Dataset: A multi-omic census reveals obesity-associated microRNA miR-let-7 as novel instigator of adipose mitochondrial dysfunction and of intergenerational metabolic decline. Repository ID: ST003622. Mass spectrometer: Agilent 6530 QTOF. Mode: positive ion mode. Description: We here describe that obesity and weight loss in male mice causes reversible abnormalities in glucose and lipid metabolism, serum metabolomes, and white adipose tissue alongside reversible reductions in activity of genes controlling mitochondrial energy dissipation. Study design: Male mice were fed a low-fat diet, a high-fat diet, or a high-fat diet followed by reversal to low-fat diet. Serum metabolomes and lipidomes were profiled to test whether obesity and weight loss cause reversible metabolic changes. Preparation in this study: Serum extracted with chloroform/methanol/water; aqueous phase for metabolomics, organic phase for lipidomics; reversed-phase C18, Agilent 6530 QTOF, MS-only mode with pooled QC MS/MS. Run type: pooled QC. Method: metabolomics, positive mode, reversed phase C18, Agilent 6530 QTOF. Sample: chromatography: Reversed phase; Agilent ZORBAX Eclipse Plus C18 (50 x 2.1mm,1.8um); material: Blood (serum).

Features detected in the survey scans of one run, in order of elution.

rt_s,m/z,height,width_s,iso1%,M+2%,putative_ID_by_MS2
207,159.002,2.6e3,5,-,-,
207,505.225,6.1e3,3,23,-,
209,166.087,2.2e6,4,10,1,Phenylalanine; C9H11NO2 [M+H]+
209,120.081,4.3e5,4,-,-,C8H10N+
209,103.054,3.0e4,4,-,-,C8H7+
209,131.049,1.9e4,4,-,-,
209,149.060,1.3e4,4,-,-,
209,77.039,1.3e4,4,-,-,
209,107.049,1.2e4,4,-,-,
209,188.068,4.9e3,5,-,-,
209,266.011,4.6e3,4,-,-,
209,378.132,3.3e3,5,-,-,
209,105.067,2.7e3,4,-,-,
214,146.080,4.5e4,6,-,-,
214,99.043,2.0e3,9,-,-,
216,328.138,8.8e3,8,-,-,
218,198.075,5.0e3,8,-,-,
218,136.051,3.5e3,22,-,-,
218,116.071,2.0e3,16,-,-,
221,122.054,1.8e4,205,-,-,
221,178.122,7.8e3,11,10,-,
221,221.093,3.9e3,9,-,-,
223,263.078,2.4e3,48,-,-,
226,217.105,6.0e5,5,9,-,
226,195.123,4.3e5,5,9,-,
226,212.149,4.9e4,3,-,-,
226,191.081,5.3e3,3,-,-,
226,89.060,5.0e3,3,-,-,
228,231.084,9.4e4,7,-,-,
228,89.507,1.0e4,167,-,-,
231,277.126,5.0e3,9,-,-,
231,182.077,2.0e3,7,-,-,
233,232.155,3.7e5,4,13,-,C11H22NO4+
233,173.079,2.6e3,4,-,-,
233,81.938,2.1e3,78,-,-,
234,157.083,3.1e3,6,-,-,
235,100.076,1.2e5,14,6,-,
235,495.158,3.8e3,3,-,-,
235,407.168,8.8e4,3,16,-,
235,429.149,4.3e4,3,18,-,
235,521.224,1.2e4,3,53,-,
235,451.134,7.7e3,7,-,-,
235,140.068,6.4e3,7,-,-,
235,146.117,3.7e3,3,-,-,
235,136.050,3.5e3,6,-,-,
235,199.144,3.1e3,12,-,-,
236,122.964,2.4e3,76,-,-,
238,261.132,2.5e5,6,-,-,
238,239.149,1.8e5,6,11,-,
238,256.176,8.2e4,6,-,-,
238,367.150,2.7e4,5,-,-,
240,275.110,2.9e5,8,-,-,
240,321.150,4.2e3,8,-,-,
240,129.056,2.1e3,12,-,-,
243,205.097,9.9e5,11,-,-,Tryptophan; C11H12N2O2 [M+H]+
243,473.175,5.6e4,7,-,-,
243,189.074,4.1e4,9,-,-,
245,849.347,2.2e4,8,-,-,
249,319.137,2.0e5,8,-,-,
256,363.163,1.5e5,7,-,-,
256,605.254,2.4e4,9,-,-,
256,130.159,2.3e4,14,9,-,
258,317.120,3.4e3,12,-,-,
263,166.086,1.9e4,12,-,-,
267,215.126,7.8e4,9,12,-,
267,193.143,3.1e4,9,-,-,
267,210.169,6.5e3,9,-,-,
267,117.091,4.3e3,9,-,-,
267,194.142,3.3e3,12,-,-,
267,451.209,2.7e3,17,-,-,
270,105.034,1.5e4,12,-,-,
270,77.040,2.3e3,16,-,-,
272,140.068,3.6e3,26,-,-,
272,136.053,2.1e3,54,-,-,
275,210.110,4.1e4,6,-,-,
276,116.071,5.0e3,8,-,-,
276,114.067,4.9e3,31,-,-,
276,204.122,4.1e3,13,-,-,
281,137.132,7.9e3,9,-,-,
281,229.041,5.6e3,9,-,-,
281,942.456,3.1e3,13,-,-,
281,81.071,2.8e3,11,-,-,
283,207.060,2.5e3,9,-,-,
285,127.111,3.3e3,7,-,-,
285,144.982,3.0e3,38,-,-,
288,329.076,2.8e5,6,-,-,
288,345.048,2.5e4,6,-,-,
288,296.149,6.6e3,6,-,-,
291,439.173,2.5e3,11,-,-,
294,373.103,1.1e5,7,-,-,
294,174.113,1.3e4,11,-,-,
294,461.154,4.3e3,11,-,-,
300,395.148,1.1e6,3,18,3,
300,417.130,7.4e5,7,18,3,
300,433.102,5.5e4,4,-,-,
300,849.224,1.2e4,3,-,-,
300,851.224,2.1e3,9,-,-,
301,165.091,3.1e3,9,-,-,
301,169.026,2.8e3,23,-,-,
301,209.118,2.1e3,5,-,-,
